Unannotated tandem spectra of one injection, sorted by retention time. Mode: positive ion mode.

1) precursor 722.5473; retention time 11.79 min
++++ over 50%: 679.4605, 621.4240, 525.3510, 496.3311, 467.3109, 447.2932, 438.2918, 409.2705, 389.2536, 117.0962

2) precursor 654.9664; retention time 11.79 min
++++ over 50%: 652.4325, 651.9525, 548.3500, 482.3168, 453.2955, 432.2744, 424.2751, 388.2435, 226.9513, 117.0947

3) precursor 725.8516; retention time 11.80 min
++++ over 50%: 679.4620, 563.3762, 525.3535, 505.3376, 496.3333, 467.3097, 447.2937, 438.2902, 409.2696, 389.2524

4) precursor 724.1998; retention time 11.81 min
++++ over 50%: 679.4630, 621.4190, 563.3790, 505.3358, 496.3317, 467.3105, 447.2933, 438.2891, 409.2695, 117.0960

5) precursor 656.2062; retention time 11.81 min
++++ over 50%: 569.3784, 540.3655, 511.3334, 475.3038, 467.3129, 453.2983, 410.2606, 366.2310, 133.0903, 117.0967

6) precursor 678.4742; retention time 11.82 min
++++ over 50%: 676.9625, 525.3506, 496.3323, 467.3131, 447.2945, 438.2937, 409.2683, 380.2473 | +++ 15 to 50%: 380.7484, 175.1372

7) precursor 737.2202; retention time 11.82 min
++++ over 50%: 723.4871, 489.3237, 467.3098, 460.3025, 447.2957, 438.2893, 433.2785, 431.2823, 402.2612, 389.2544

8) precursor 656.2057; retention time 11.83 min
++++ over 50%: 482.3142, 117.0958 | +++ 15 to 50%: 475.3027, 467.3074, 453.2958, 432.2696, 424.2732, 409.2713, 395.2544, 175.1383

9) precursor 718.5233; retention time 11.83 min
++++ over 50%: 679.4594, 621.4208, 563.3795, 505.3338, 467.3118, 447.2944, 438.2897, 409.2716, 389.2534, 117.0957

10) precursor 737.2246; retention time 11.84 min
++++ over 50%: 496.3309, 489.3222, 467.3097, 460.3025, 438.2915, 431.2837, 409.2653, 402.2583, 380.2485, 175.1368

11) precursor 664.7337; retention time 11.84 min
++++ over 50%: 645.4317, 525.8492, 525.3594, 496.3299, 467.3114, 447.2995, 438.2903, 389.2500, 226.9550, 175.1370

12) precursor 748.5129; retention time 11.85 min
++++ over 50%: 726.1677, 725.8344, 725.4982 | +++ 15 to 50%: 726.5018 | ++ 4 to 15%: 746.1698, 745.8374, 745.5057, 745.1711, 744.8434, 726.8381

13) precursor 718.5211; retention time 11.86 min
++++ over 50%: 621.4184, 563.3787, 505.3367, 467.3113, 447.2944, 438.2897, 409.2705, 389.2540, 175.1385, 117.0959

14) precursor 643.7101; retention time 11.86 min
++++ over 50%: 641.4195, 640.9178, 640.4199, 518.3426 | +++ 15 to 50%: 540.3547, 511.3380, 475.3076, 467.3172, 446.2887, 439.2823

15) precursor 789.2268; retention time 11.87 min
++++ over 50%: 740.5096, 533.3524, 504.3275, 496.3307, 475.3097, 467.3096, 447.2912, 438.2920, 417.2681, 389.2525

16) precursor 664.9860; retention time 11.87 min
++++ over 50%: 645.1844, 625.3806, 583.3945, 554.3738, 525.3522, 496.3297, 467.3133, 447.2880, 438.2936, 409.2725

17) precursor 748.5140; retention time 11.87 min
++++ over 50%: 726.1655, 725.8354, 725.5009 | +++ 15 to 50%: 744.8425, 726.8380, 726.5027 | ++ 4 to 15%: 745.8371, 745.5060, 745.1727, 727.1827

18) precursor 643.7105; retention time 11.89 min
++++ over 50%: 640.9122, 640.4067, 504.3274, 431.2802 | +++ 15 to 50%: 641.4150, 482.3183, 468.3064, 460.3110, 453.2910, 438.2865

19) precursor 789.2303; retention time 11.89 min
++++ over 50%: 740.8389, 562.3746, 504.3256, 475.3124, 446.2904, 417.2666, 409.2682, 186.1278, 117.0972, 99.0862

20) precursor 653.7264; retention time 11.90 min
++++ over 50%: 651.4351, 621.4209, 505.3230, 496.3336, 489.3315, 467.3080, 438.2892, 389.2562 | +++ 15 to 50%: 447.2910, 418.2594

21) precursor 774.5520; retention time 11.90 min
++++ over 50%: 726.1680, 725.8351, 725.5002, 482.3143, 453.2977, 409.2695, 117.0954 | +++ 15 to 50%: 679.4612, 424.2743, 175.1362

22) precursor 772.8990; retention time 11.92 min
++++ over 50%: 726.1675, 725.8345, 725.4929, 453.2939, 438.2887, 117.0952 | +++ 15 to 50%: 737.5034, 563.3671, 540.3599, 175.1366

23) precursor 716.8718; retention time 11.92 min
++++ over 50%: 715.2304, 714.9793, 714.7304, 714.4769 | +++ 15 to 50%: 713.7377, 467.3082, 447.2910, 438.2909, 409.2703, 117.0950

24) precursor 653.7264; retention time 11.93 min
++++ over 50%: 621.4042, 554.3756, 525.3436, 496.3287, 467.3088, 447.2769, 438.2903, 409.2691, 389.2523, 380.2470

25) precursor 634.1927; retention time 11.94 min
++++ over 50%: 631.4053, 555.3561, 525.3539, 511.3337, 504.3251, 467.3066, 389.2513, 226.9557, 175.1363, 158.9680

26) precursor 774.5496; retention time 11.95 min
++++ over 50%: 726.1711, 725.8279, 725.4989, 511.3347, 482.3124, 447.2946, 438.2897 | +++ 15 to 50%: 505.3323, 395.2502, 117.0952

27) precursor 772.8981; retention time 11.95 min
++++ over 50%: 726.1672, 725.8311, 725.4926, 511.3356, 482.3127, 467.3070, 438.2931, 424.2745, 175.1359, 117.0957

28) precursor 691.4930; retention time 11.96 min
++++ over 50%: 689.4465, 689.2175, 688.9579, 688.7009, 670.9508, 496.3279, 461.2928, 226.9511, 175.1367, 117.0955

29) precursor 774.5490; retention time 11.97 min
++++ over 50%: 737.4967, 726.1667, 725.8311, 679.4584, 511.3322, 496.3294, 482.3135, 467.3073, 453.2941, 409.2680

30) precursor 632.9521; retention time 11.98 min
++++ over 50%: 631.4048, 548.3585, 525.3520, 446.2884, 438.2898, 417.2613, 409.2669, 403.2512, 226.9547 | +++ 15 to 50%: 158.9676

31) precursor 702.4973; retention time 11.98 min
++++ over 50%: 699.4487, 681.9512, 505.3327, 467.3058, 431.2827, 226.9550, 175.1349, 158.9687, 117.0945, 99.0846

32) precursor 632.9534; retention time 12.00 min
++++ over 50%: 631.4000, 226.9542 | +++ 15 to 50%: 609.3872, 525.3482, 496.3341, 467.3071, 461.2936, 431.2897, 409.2656, 158.9698

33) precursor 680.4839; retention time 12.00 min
++++ over 50%: 678.4518, 678.2045, 677.9557, 677.7123, 677.4619, 677.4101 | +++ 15 to 50%: 678.4125, 677.2137, 676.9573, 504.3323

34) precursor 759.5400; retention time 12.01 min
++++ over 50%: 737.4971, 505.3336, 489.3229, 467.3137, 460.2975, 447.2928, 438.2895, 433.2764, 409.2672, 402.2617

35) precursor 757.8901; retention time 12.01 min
++++ over 50%: 737.5026, 621.4200, 489.3250, 467.3137, 460.3094, 447.2946, 438.2922, 431.2808, 175.1366, 117.0962

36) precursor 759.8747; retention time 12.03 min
++++ over 50%: 737.5070, 491.3211, 489.3257, 467.3119, 460.3091, 447.2952, 438.2954, 431.2886, 402.2612, 117.0954

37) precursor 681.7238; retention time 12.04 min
++++ over 50%: 679.4612, 678.4494, 562.3698, 555.3632, 526.8459, 526.3460, 482.3136, 175.1395, 133.0898, 117.0967

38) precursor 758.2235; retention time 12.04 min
++++ over 50%: 505.3378, 489.3266, 467.3134, 460.3019, 447.2976, 438.2909, 431.2828, 409.2675, 402.2642, 117.0965

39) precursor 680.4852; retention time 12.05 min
++++ over 50%: 677.9587, 677.4562, 677.4113, 677.2159, 133.0914 | +++ 15 to 50%: 677.7191, 676.9672, 439.2851, 417.2622, 117.0958

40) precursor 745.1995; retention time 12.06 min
++++ over 50%: 737.4998, 725.8354, 725.5008, 525.3558, 496.3322, 467.3125, 447.2975, 438.2907, 409.2693, 117.0958

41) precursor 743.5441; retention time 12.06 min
++++ over 50%: 740.5038, 737.5032, 725.4985, 679.4643, 621.4186, 505.3343, 496.3336, 467.3118, 438.2901, 409.2715

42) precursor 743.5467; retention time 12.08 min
++++ over 50%: 740.5045, 737.5037, 679.4658, 505.3368, 496.3336, 467.3127, 447.2926, 438.2939, 409.2690, 117.0960

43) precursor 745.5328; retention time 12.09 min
++++ over 50%: 679.4628, 563.3774, 525.3556, 505.3346, 496.3315, 467.3137, 447.2950, 438.2915, 409.2697, 117.0958

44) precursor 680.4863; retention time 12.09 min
++++ over 50%: 677.7133, 677.4595, 677.4078, 676.9625, 540.3521, 117.0951 | +++ 15 to 50%: 677.2144, 555.3627, 467.3091, 175.1365

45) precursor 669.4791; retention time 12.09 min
++++ over 50%: 666.4603, 666.2106, 665.9586 | +++ 15 to 50%: 667.4454, 667.2035, 666.9562, 666.7094, 468.2981, 226.9552, 158.9683

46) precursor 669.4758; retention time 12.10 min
++++ over 50%: 666.7086, 666.4598, 666.2095, 665.9636 | +++ 15 to 50%: 667.4476, 666.9551, 637.4063, 475.3054, 226.9555, 117.0970

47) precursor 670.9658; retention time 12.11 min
++++ over 50%: 670.9561 | +++ 15 to 50%: 669.4335 | ++ 4 to 15%: 667.4449, 577.3762, 562.3745, 497.3228, 417.2716, 117.0968, 89.0675, 87.0501

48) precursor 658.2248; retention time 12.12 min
++++ over 50%: 656.4460, 656.1893, 655.9436 | +++ 15 to 50%: 656.6917, 562.3710, 554.3745, 511.3356, 453.2997, 366.2335, 186.1324

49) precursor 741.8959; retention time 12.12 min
++++ over 50%: 737.5033, 679.4634, 525.3553, 496.3371, 467.3128, 447.2966, 438.2917, 409.2708, 380.2489, 175.1380

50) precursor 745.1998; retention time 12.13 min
++++ over 50%: 737.5038, 679.4614, 621.4205, 525.3544, 505.3366, 496.3341, 467.3121, 447.2962, 438.2914, 409.2709

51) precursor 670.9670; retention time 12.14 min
++++ over 50%: 669.4360, 533.3527, 475.3040, 410.2626, 395.2556, 117.0955 | +++ 15 to 50%: 667.4454, 439.2807, 403.2518, 133.0910

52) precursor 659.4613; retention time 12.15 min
++++ over 50%: 656.4426, 656.1907, 482.3181, 467.3155 | +++ 15 to 50%: 439.2828, 438.2915, 409.2711, 226.9577, 216.9265, 117.0957

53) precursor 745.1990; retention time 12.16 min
++++ over 50%: 737.5049, 679.4607, 525.3548, 505.3343, 496.3333, 467.3132, 447.2939, 438.2914, 409.2700, 380.2495

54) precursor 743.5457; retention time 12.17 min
++++ over 50%: 737.5034, 679.4604, 621.4202, 525.3530, 505.3352, 496.3308, 467.3123, 447.2927, 438.2895, 409.2694

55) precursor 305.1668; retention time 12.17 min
++++ over 50%: 303.1458, 212.2369, 91.0595

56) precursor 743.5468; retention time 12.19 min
++++ over 50%: 737.5019, 679.4614, 563.3770, 525.3529, 505.3364, 496.3324, 467.3113, 447.2943, 438.2899, 409.2697

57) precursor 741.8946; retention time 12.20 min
++++ over 50%: 737.5038, 679.4598, 525.3536, 505.3355, 496.3323, 467.3115, 447.2953, 438.2904, 409.2712, 117.0964

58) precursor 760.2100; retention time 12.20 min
++++ over 50%: 679.4585, 525.3553, 496.3330, 489.3293, 467.3121, 460.3022, 431.2828, 402.2621, 175.1378, 117.0969

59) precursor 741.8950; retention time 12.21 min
++++ over 50%: 737.5028, 679.4608, 525.3544, 496.3332, 467.3107, 447.2969, 438.2897, 409.2700, 389.2547, 117.0959

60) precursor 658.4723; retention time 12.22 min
++++ over 50%: 656.4417, 569.8745, 540.3666, 526.3494, 496.3314, 453.7957, 446.2894, 389.2527, 226.9589, 175.1364

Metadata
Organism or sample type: Mus musculus
Mass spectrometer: impact
Method: LC-MS C18 positive ESI, maXis Impact
Health: healthy
Latitude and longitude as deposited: 32.84 N, 117.26 W
Material: feces
Extract: 50% methanol
Infection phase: post
Treatment: uninfected control
Time: day 3 post-infection
Accession: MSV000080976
